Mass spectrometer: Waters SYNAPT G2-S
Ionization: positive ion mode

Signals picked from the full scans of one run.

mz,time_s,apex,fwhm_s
195.909,143,4.0e2,8
204.114,143,3.3e2,4
138.966,143,2.1e2,6
293.111,143,1.2e2,7
182.982,144,1.5e2,8
168.949,144,1.2e2,20
182.957,146,3.5e2,17
142.954,146,2.5e2,8
201.883,146,1.9e2,4
96.966,146,1.6e2,6
150.908,146,1.3e2,22
92.960,146,1.2e2,31
214.136,146,1.2e2,13
130.960,146,1.1e2,26
268.911,147,2.6e2,27
100.925,148,2.1e2,14
138.983,148,2.0e2,13
199.178,148,1.9e2,13
86.946,148,1.3e2,4
258.885,148,8.3e1,6
131.076,149,2.0e2,23
78.977,149,1.1e2,8
138.955,149,1.1e2,8
312.331,149,9.8e1,10
142.956,149,2.6e2,14
98.964,149,2.4e2,16
161.091,149,1.8e2,24
246.865,149,1.7e2,7
177.943,149,1.6e2,23
181.928,150,2.5e2,23
229.139,150,2.2e2,8
141.930,150,1.6e2,20
191.912,150,1.5e2,13
111.963,154,2.9e2,8
116.925,154,1.3e2,21
178.906,154,1.2e2,21
179.101,154,1.0e2,8
182.131,154,9.3e1,8
251.909,154,7.2e1,8
192.156,154,3.6e2,14
114.961,154,3.0e2,4
218.925,154,2.0e2,8
413.271,154,1.8e2,8
93.006,154,1.4e2,13
143.952,154,1.4e2,12
133.921,154,1.2e2,7
166.953,155,2.0e2,20
171.144,156,4.2e2,50
181.102,156,1.9e2,6
293.107,156,1.8e2,8
207.979,156,1.4e2,8
134.936,157,4.1e2,4
280.873,157,1.9e2,13
309.938,157,1.2e2,21
172.968,157,1.2e2,6
116.969,158,2.2e2,9
219.052,158,1.9e2,7
163.033,158,2.3e2,15
281.102,158,1.8e2,6
91.047,158,1.2e2,6
114.977,158,1.1e2,24
136.924,160,3.8e2,9
193.925,160,2.5e2,11
130.002,160,2.1e2,18
122.053,160,1.6e2,13
195.116,160,1.4e2,15
86.011,160,1.3e2,17
173.925,160,1.3e2,14
217.100,160,1.3e2,9
268.908,161,3.8e2,10
284.238,161,2.0e2,32
141.930,161,1.6e2,29
160.959,161,1.3e2,16
162.931,161,1.2e2,8
128.975,161,7.6e1,11
156.883,161,6.4e1,9
104.002,162,4.2e2,10
183.107,162,4.1e2,12
145.948,162,9.1e1,9
312.327,165,2.6e2,14
384.269,165,1.9e2,6
209.977,165,1.4e2,25
145.029,165,1.3e2,11
133.920,166,1.8e2,3
193.914,167,2.3e2,11
98.960,167,1.7e2,12
232.944,167,8.5e1,17
190.938,167,7.0e1,9
195.908,168,3.6e2,22
192.946,168,2.9e2,5
192.936,168,2.1e2,35
190.930,168,1.6e2,27
98.979,168,1.2e2,7
301.077,169,3.7e2,10
199.145,169,2.4e2,17
176.979,169,2.0e2,15
383.263,169,1.4e2,31
367.268,169,1.4e2,8
184.881,169,1.4e2,10
138.965,170,2.3e2,13
159.112,170,1.4e2,8
279.864,170,9.8e1,12
284.235,171,2.2e2,14
127.950,171,2.1e2,12
93.967,171,1.6e2,25
155.968,171,1.1e2,7
407.241,171,1.0e2,9
95.966,172,2.7e2,42
112.962,172,1.7e2,3
115.957,172,1.2e2,8
126.964,173,2.5e2,7
166.990,173,1.1e2,15
209.925,174,2.8e2,7
78.977,174,1.9e2,7
214.138,174,1.9e2,7
140.996,174,1.8e2,23
241.881,174,1.7e2,14
207.982,174,1.3e2,14
194.932,174,1.2e2,9
102.006,175,4.3e2,17
154.977,175,3.9e2,11
99.962,175,2.0e2,9
219.929,175,1.4e2,12
116.924,175,1.3e2,11
168.948,175,1.3e2,10
170.093,175,1.2e2,6
138.981,175,8.8e1,11
142.956,177,3.1e2,8
182.957,177,2.7e2,8
140.957,177,2.6e2,14
193.926,177,2.4e2,10
118.079,177,2.1e2,12
135.073,177,1.8e2,15
124.949,178,1.6e2,31
193.921,180,2.3e2,17
413.269,180,2.3e2,8
70.935,180,1.2e2,16
192.935,180,2.7e2,15
173.072,180,2.4e2,16
98.964,180,2.0e2,15
140.062,180,1.7e2,27
138.956,180,1.4e2,6
368.273,180,8.7e1,11
192.155,182,3.8e2,35
161.007,182,2.4e2,29
192.946,182,1.8e2,8
202.891,182,1.6e2,13
86.012,182,1.5e2,4
92.993,182,1.6e2,15
92.959,182,1.3e2,11
137.982,183,4.0e2,7
219.934,183,1.8e2,6
184.986,183,1.6e2,13
156.956,183,1.6e2,25
150.909,183,1.5e2,5
223.903,183,1.5e2,15
131.076,184,1.2e2,10
90.969,184,1.0e2,6
268.904,184,1.0e2,5
209.924,184,2.9e2,15
100.949,184,2.3e2,12
246.858,184,1.6e2,6
213.885,184,1.6e2,8
230.887,185,3.5e2,10
126.981,185,2.0e2,4
114.961,185,2.0e2,9
136.916,185,1.9e2,14
144.987,185,9.8e1,15
182.957,186,3.4e2,9
268.910,186,3.3e2,7
218.924,186,2.0e2,10
181.102,186,1.7e2,11
177.943,186,1.7e2,11
181.925,186,1.5e2,11
212.972,186,7.3e1,4
183.956,186,6.8e1,8
111.963,187,3.8e2,5
139.956,187,2.4e2,8
94.959,187,1.6e2,35
212.915,187,9.8e1,10
281.102,188,2.5e2,5
312.327,188,2.3e2,6
229.138,188,1.9e2,8
272.879,188,1.5e2,10
182.185,188,1.4e2,9
86.945,188,1.2e2,19
88.974,188,8.8e1,6
284.294,190,2.8e2,6
246.861,191,1.9e2,19
174.144,192,2.6e2,6
105.027,192,2.3e2,11
90.969,192,1.1e2,5
179.103,192,1.0e2,8
126.965,193,2.9e2,4
78.977,193,2.5e2,8
195.909,193,1.6e2,8
143.953,193,1.6e2,18
112.961,193,9.7e1,9
214.914,193,3.6e2,7
158.969,193,1.7e2,14
153.992,193,1.1e2,10
114.957,194,2.3e2,18
186.894,194,1.0e2,15
124.951,194,8.0e1,7
183.108,196,3.8e2,9
194.113,196,3.6e2,17
138.957,196,1.6e2,11
413.270,196,1.3e2,11
281.097,196,8.1e1,8
101.957,196,1.7e2,18
172.970,196,1.2e2,6
317.052,196,1.1e2,6
130.960,196,1.0e2,8
111.962,198,3.0e2,17
130.000,198,1.7e2,5
173.926,198,1.4e2,7
88.007,198,1.0e2,10
81.943,198,8.6e1,7
280.872,198,8.6e1,15
166.952,199,2.3e2,8
140.955,199,2.1e2,8
177.123,199,1.6e2,35
192.141,199,1.2e2,9
222.126,199,9.0e1,7
200.141,199,4.3e2,14
181.928,199,1.6e2,14
157.998,199,1.1e2,6
214.916,200,2.6e2,7
120.004,200,2.1e2,28
199.177,200,2.1e2,9
142.961,200,1.9e2,16
177.943,200,1.8e2,13
92.959,202,1.8e2,14
93.967,202,1.2e2,9
160.958,202,1.1e2,19
98.961,203,1.7e2,7
201.883,203,1.6e2,14
219.056,203,7.4e1,5
201.143,203,7.3e1,7
197.123,204,2.5e2,10
170.091,204,1.3e2,8
137.958,204,4.4e2,8
193.926,204,2.5e2,15
192.934,204,1.5e2,7
122.054,204,1.1e2,5
73.930,204,1.1e2,7
357.845,204,9.4e1,2
127.950,205,1.8e2,4
150.908,205,1.5e2,3
110.002,205,1.5e2,6
92.993,205,1.3e2,3
96.931,205,6.0e1,4
134.936,205,4.1e2,8
141.928,205,1.7e2,9
168.994,205,1.6e2,8
161.007,205,2.4e2,4
230.884,205,2.3e2,6
162.933,205,2.1e2,15
219.934,205,1.7e2,13
391.267,205,1.3e2,4
116.925,205,1.3e2,4
172.128,206,2.3e2,3
166.990,206,1.1e2,6
163.034,207,2.1e2,11
161.090,207,1.8e2,8
141.977,207,1.8e2,17
429.247,207,1.7e2,7
268.907,207,2.2e2,6
199.177,207,1.5e2,9
116.021,207,1.3e2,12
115.959,207,1.2e2,6
184.988,208,3.4e2,18
142.959,208,2.9e2,3
136.914,208,2.2e2,5
187.121,208,1.9e2,12
192.944,208,1.8e2,9
181.102,208,1.6e2,11
219.931,208,1.2e2,6
194.947,208,8.5e1,9
223.113,208,8.0e1,8
127.973,209,3.8e2,7
136.925,209,2.5e2,17
213.884,209,1.4e2,5
197.120,209,1.1e2,6
284.295,210,2.4e2,13
154.977,210,2.3e2,18
114.962,210,2.2e2,9
158.967,210,1.4e2,11
209.927,210,1.4e2,13
317.050,210,1.3e2,10
98.964,211,2.6e2,13
293.106,211,1.2e2,10
137.958,211,4.4e2,7
149.017,211,3.4e2,13
301.073,211,3.1e2,9
116.969,211,2.6e2,15
312.325,211,2.4e2,24
135.074,211,1.5e2,6
270.918,211,9.9e1,7
223.906,211,9.6e1,5
230.887,212,4.2e2,11
202.891,212,1.3e2,11
182.186,212,1.0e2,11
125.980,213,2.5e2,9
177.944,213,1.5e2,9
91.047,213,1.4e2,10
195.998,213,8.1e1,6
284.236,215,2.7e2,8
126.980,215,2.4e2,8
98.960,215,2.0e2,10
141.930,215,1.9e2,6
151.916,215,1.3e2,12
112.964,215,9.9e1,8
124.964,215,9.7e1,9
172.972,216,1.9e2,8
189.933,216,1.4e2,11
161.090,217,1.5e2,2
138.966,217,2.5e2,9
195.909,217,2.0e2,7
192.141,218,1.5e2,21
134.021,218,9.7e1,4
192.944,218,1.4e2,4
168.950,218,1.2e2,5
246.859,219,2.2e2,11
181.927,219,1.8e2,8
140.063,219,1.7e2,12
86.010,219,1.4e2,11
118.078,220,1.7e2,9
133.921,220,1.5e2,18
130.001,220,1.6e2,21
95.966,221,3.1e2,4
100.949,221,3.0e2,7
197.124,222,2.9e2,13
174.144,222,2.8e2,5
139.983,222,2.0e2,4
179.059,222,1.9e2,4
181.103,222,1.5e2,6
116.924,222,1.5e2,5
139.958,222,1.7e2,5
131.075,222,1.3e2,15
114.979,222,9.2e1,4
317.049,222,8.2e1,4
171.143,223,2.7e2,5
78.977,223,1.5e2,21
209.923,223,1.5e2,4
150.910,223,1.0e2,5
182.024,223,8.1e1,6
122.053,223,3.3e2,3
194.110,223,3.2e2,3
156.956,223,2.1e2,10
193.925,223,2.0e2,3
144.986,223,1.6e2,11
217.101,223,1.4e2,16
93.967,223,9.3e1,12
100.925,224,2.8e2,3
328.878,224,1.5e2,4
186.895,224,8.0e1,5
195.908,224,3.2e2,14
163.032,225,1.7e2,6
138.957,225,1.5e2,8
272.877,225,1.5e2,6
280.871,225,1.4e2,9
131.996,225,1.0e2,6
149.016,226,3.1e2,7
230.889,226,3.0e2,13
166.953,226,2.5e2,10
281.100,226,1.8e2,6
94.958,226,1.6e2,7
101.958,228,1.7e2,7
161.007,229,3.1e2,7
161.090,229,2.3e2,23
178.905,229,1.7e2,6
407.246,229,1.1e2,9
130.961,229,1.1e2,8
115.972,229,9.8e1,7
152.974,231,2.5e2,5
114.962,231,2.3e2,7
170.092,231,1.9e2,15
209.924,231,1.8e2,4
120.004,231,1.6e2,19
109.963,231,9.0e1,7
140.996,231,2.5e2,6
172.128,231,1.6e2,9
312.327,232,2.5e2,7
145.029,232,1.9e2,15
429.250,232,1.7e2,16
179.059,232,1.5e2,11
127.950,232,1.2e2,5
98.965,233,3.6e2,10
154.977,233,2.7e2,22
114.958,233,2.4e2,10
181.103,233,1.8e2,16
143.954,233,1.6e2,9
124.949,233,1.3e2,12
131.943,233,8.8e1,11
182.958,233,2.5e2,11
99.962,233,2.4e2,5
151.916,233,2.1e2,12
110.002,233,1.5e2,13
86.945,233,1.3e2,12
